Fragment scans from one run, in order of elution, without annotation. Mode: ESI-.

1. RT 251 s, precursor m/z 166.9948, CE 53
mz I(rel)
68.9959 1.00
84.1582 0.39
138.2943 0.38
121.6072 0.37
73.5494 0.36
73.5856 0.36
53.8436 0.36
151.1080 0.35
63.9544 0.33
80.2470 0.32

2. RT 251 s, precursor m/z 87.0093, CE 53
mz I(rel)
82.4936 1.00
55.7325 0.94
58.5680 0.92
83.2906 0.91
78.4251 0.87
76.9098 0.86
64.1061 0.85
58.2262 0.83

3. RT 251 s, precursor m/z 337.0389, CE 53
mz I(rel)
79.9581 1.00
337.0392 0.56
80.9660 0.47
215.0036 0.39
309.0265 0.36
315.0056 0.36

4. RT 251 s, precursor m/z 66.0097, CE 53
mz I(rel)
66.0098 1.00
57.5768 0.03
62.5929 0.02
60.2369 0.02
53.0203 0.02
52.4676 0.02

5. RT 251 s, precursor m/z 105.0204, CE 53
mz I(rel)
105.0207 1.00
72.9934 0.50
93.3770 0.30
102.6690 0.30

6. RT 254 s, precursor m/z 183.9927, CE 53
mz I(rel)
68.9959 1.00
69.9993 0.43
113.9903 0.21
112.9870 0.08

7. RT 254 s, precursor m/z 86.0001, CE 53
mz I(rel)
86.0002 1.00
83.3390 0.12
51.1898 0.11
77.8521 0.10
56.5068 0.09
74.3327 0.09
60.5746 0.08
81.3021 0.08

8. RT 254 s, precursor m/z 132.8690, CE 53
mz I(rel)
68.9959 1.00
132.8694 0.51
112.9874 0.11
70.9477 0.09

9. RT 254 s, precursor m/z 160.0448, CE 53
mz I(rel)
91.9893 1.00
67.7942 0.70
117.5133 0.70
86.7072 0.69
60.0839 0.67

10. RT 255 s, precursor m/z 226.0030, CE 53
mz I(rel)
80.9658 1.00
79.9582 0.78
91.9934 0.43
123.0513 0.39
91.9887 0.38
222.9817 0.38
67.9127 0.30

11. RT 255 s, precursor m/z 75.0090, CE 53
mz I(rel)
75.0092 1.00
63.6128 0.33
53.6821 0.32
71.6722 0.31

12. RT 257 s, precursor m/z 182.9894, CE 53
mz I(rel)
68.9959 1.00
112.9870 0.25

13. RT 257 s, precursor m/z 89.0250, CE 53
mz I(rel)
89.0252 1.00
71.0140 0.03
87.0095 0.02
83.5979 0.01
77.7017 0.01

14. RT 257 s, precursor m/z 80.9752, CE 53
mz I(rel)
80.9656 1.00

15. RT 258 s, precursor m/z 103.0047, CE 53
mz I(rel)
72.6778 1.00
76.2490 0.80
88.4880 0.72
66.4209 0.68
56.8384 0.68
52.2979 0.66
50.0927 0.61

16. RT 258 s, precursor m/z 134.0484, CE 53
mz I(rel)
134.0491 1.00
91.9910 0.42
107.0375 0.34
69.9582 0.29
53.9796 0.28

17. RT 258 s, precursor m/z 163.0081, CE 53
mz I(rel)
80.9656 1.00
60.0817 0.13
62.0402 0.12
65.0637 0.12

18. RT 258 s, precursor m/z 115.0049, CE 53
mz I(rel)
91.9913 1.00
53.7448 0.73
50.8563 0.67
71.2845 0.63
50.1064 0.62

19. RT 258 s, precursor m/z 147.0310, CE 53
mz I(rel)
117.5296 1.00
124.7749 0.95
90.6784 0.81
134.4201 0.75
51.9953 0.74
59.5767 0.73
50.7757 0.73
68.6534 0.68

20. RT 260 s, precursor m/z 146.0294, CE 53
mz I(rel)
91.9929 1.00
136.0089 0.68
75.5387 0.61
82.3776 0.59
54.6942 0.53
53.1113 0.52
52.6056 0.52

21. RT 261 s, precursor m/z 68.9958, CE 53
mz I(rel)
69.0098 1.00

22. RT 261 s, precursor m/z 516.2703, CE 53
mz I(rel)
408.2846 1.00
79.9579 0.50
81.9538 0.46
91.9938 0.31
344.2654 0.20
91.9878 0.20
235.1039 0.17
195.0929 0.14
452.5444 0.14
69.0872 0.10

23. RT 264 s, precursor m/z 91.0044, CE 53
mz I(rel)
69.5882 1.00
61.6049 0.99
66.2552 0.98
52.0908 0.89
69.0970 0.88
69.8013 0.85
51.3973 0.79

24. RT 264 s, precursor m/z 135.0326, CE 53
mz I(rel)
92.0263 1.00
135.0327 0.58
65.0145 0.46
66.0098 0.17
89.0253 0.07
106.0299 0.04
99.9268 0.02

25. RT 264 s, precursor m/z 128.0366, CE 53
mz I(rel)
128.0367 1.00
88.5983 0.23
52.1700 0.17
50.6277 0.16

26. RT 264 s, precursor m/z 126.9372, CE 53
mz I(rel)
82.9466 1.00
91.9898 0.77
62.8870 0.17

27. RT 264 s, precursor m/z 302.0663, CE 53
mz I(rel)
91.9925 1.00
149.8443 0.21
291.3141 0.20
268.3869 0.19
169.3552 0.18
90.5066 0.18
56.7368 0.18
169.7324 0.18
109.5582 0.18
146.5778 0.17

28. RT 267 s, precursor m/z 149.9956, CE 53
mz I(rel)
149.9961 1.00
91.9929 0.83
106.0062 0.33
63.9417 0.21
64.9142 0.18

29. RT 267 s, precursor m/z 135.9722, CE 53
mz I(rel)
135.9722 1.00
93.0297 0.62
66.0178 0.25
92.0263 0.22
65.0146 0.16
93.0234 0.15
80.9657 0.14
91.9920 0.12
134.0199 0.07
105.9621 0.07

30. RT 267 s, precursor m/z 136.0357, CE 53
mz I(rel)
93.0295 1.00
136.0367 0.69
92.0263 0.38
65.0145 0.32
66.0180 0.27
93.0233 0.21
80.9656 0.19
91.9899 0.12
67.0134 0.11
79.9580 0.09

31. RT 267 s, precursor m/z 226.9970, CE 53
mz I(rel)
91.9911 1.00
165.9707 0.96
195.0198 0.88
112.9898 0.74
132.9058 0.72
59.0215 0.68
60.0811 0.68

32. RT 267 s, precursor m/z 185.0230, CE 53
mz I(rel)
68.9959 1.00
137.7690 0.38
112.4246 0.33
90.2847 0.30
166.2561 0.30
91.9931 0.29
129.3384 0.29
154.9048 0.28
61.8834 0.27
65.2709 0.26

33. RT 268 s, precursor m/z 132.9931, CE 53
mz I(rel)
68.9959 1.00
112.9869 0.15
70.0887 0.11
102.9906 0.10
63.9470 0.08

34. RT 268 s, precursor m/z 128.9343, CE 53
mz I(rel)
91.9933 1.00
84.9438 0.65
92.4179 0.18
110.0837 0.17
91.8253 0.16
59.3254 0.15
50.2049 0.13
51.7324 0.13

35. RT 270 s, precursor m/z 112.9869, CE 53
mz I(rel)
68.9959 1.00
112.9873 0.03

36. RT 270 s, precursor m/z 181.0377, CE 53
mz I(rel)
92.0262 1.00
135.0327 0.70
65.0146 0.36
66.0098 0.14
79.9579 0.04
93.0107 0.02

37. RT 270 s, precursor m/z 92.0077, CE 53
mz I(rel)
86.7307 1.00
51.8309 0.99
88.5886 0.91
56.2513 0.87
79.6221 0.87
86.9728 0.87
53.7666 0.82

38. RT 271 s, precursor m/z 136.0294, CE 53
mz I(rel)
93.0295 1.00
66.0180 0.33
92.0262 0.32
65.0146 0.31
93.0234 0.18
91.9926 0.17
66.0094 0.12
67.0131 0.07
80.9657 0.05
67.0068 0.04

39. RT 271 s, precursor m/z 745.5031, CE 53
mz I(rel)
78.9594 1.00
745.5069 0.25
279.2328 0.12
91.9944 0.10
91.9882 0.08
255.2334 0.07
152.9970 0.05
160.1014 0.03
308.7589 0.03

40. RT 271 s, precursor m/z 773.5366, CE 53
mz I(rel)
78.9594 1.00
773.5386 0.33
283.2645 0.11
279.2325 0.09
450.3479 0.05
382.2717 0.05
384.0523 0.05
307.2623 0.05
160.7961 0.05
68.1022 0.05

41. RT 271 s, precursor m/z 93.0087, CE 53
mz I(rel)
93.0104 1.00
65.0146 0.62
64.0066 0.22
56.0206 0.15

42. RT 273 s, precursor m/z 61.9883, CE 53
mz I(rel)
61.9884 1.00

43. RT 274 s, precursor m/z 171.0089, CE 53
mz I(rel)
92.0264 1.00
135.0325 0.75
91.9908 0.69
65.0146 0.35
78.0147 0.14
73.0145 0.13

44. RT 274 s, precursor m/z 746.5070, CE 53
mz I(rel)
78.9595 1.00
746.5072 0.22
279.2343 0.08
477.2339 0.08
152.9967 0.07
125.0434 0.07
618.6682 0.07
91.9925 0.07
127.8417 0.06
137.8505 0.05

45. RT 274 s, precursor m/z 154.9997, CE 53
mz I(rel)
91.9919 1.00
55.0188 0.75
104.9914 0.56
153.0110 0.54
94.8696 0.53

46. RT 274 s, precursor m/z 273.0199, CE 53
mz I(rel)
68.9957 1.00
91.9908 0.36
112.9869 0.22
89.0252 0.21

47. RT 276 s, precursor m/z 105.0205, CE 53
mz I(rel)
105.0206 1.00
72.9934 0.40
75.0091 0.34
59.0139 0.13
91.9920 0.02

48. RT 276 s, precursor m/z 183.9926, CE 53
mz I(rel)
68.9959 1.00
69.9994 0.46
113.9904 0.16
112.9871 0.08
91.9892 0.05
122.0578 0.04
65.0219 0.03

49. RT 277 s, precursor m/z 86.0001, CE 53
mz I(rel)
86.0002 1.00
54.7116 0.06
53.2632 0.06
63.2715 0.06

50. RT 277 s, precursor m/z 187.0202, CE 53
mz I(rel)
91.9923 1.00
58.0298 0.62
127.0536 0.54
63.9272 0.38

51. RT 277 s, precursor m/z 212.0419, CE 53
mz I(rel)
61.9883 1.00
187.6189 0.05
73.1526 0.05
68.0770 0.05

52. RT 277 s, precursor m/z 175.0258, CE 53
mz I(rel)
87.0093 1.00
134.9834 0.40
122.0899 0.37
167.0271 0.36
127.0109 0.36

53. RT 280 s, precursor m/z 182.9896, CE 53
mz I(rel)
68.9959 1.00
112.9871 0.24

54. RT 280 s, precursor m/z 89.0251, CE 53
mz I(rel)
89.0251 1.00
71.0139 0.03
87.0096 0.02

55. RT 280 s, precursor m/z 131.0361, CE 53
mz I(rel)
91.9913 1.00
86.9410 0.58
78.6499 0.40
103.9834 0.40
54.3940 0.39

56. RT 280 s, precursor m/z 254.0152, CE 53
mz I(rel)
61.9883 1.00
218.1903 0.08
197.8293 0.07
60.0824 0.06

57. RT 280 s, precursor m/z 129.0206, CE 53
mz I(rel)
84.9440 1.00
91.9910 0.30
89.7975 0.26
69.1346 0.26
107.1498 0.26
112.1836 0.26

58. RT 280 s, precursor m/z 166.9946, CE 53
mz I(rel)
91.9918 1.00
68.9958 0.53
117.0373 0.22
59.9837 0.20

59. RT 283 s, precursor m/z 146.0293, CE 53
mz I(rel)
146.0291 1.00
91.9904 0.92
58.9959 0.80
90.9870 0.78
81.9139 0.70
55.9861 0.66

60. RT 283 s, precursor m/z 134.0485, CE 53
mz I(rel)
134.0487 1.00
107.0377 0.39
92.0263 0.20
79.6030 0.09
81.1189 0.08

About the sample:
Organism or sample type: Mus musculus
Acquired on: Thermo Q Exactive Orbitrap
Preparation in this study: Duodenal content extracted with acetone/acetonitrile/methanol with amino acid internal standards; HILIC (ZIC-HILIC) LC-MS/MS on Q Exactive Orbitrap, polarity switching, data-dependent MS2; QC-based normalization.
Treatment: vehicle (saline)
Material: duodenum intestinal content
Time: 4 h after injection
Sample: chromatography: HILIC; Merck SeQuant ZIC-HILIC (150 x 2.1 mm, 5 µm); sample source: Intestinal content
Study: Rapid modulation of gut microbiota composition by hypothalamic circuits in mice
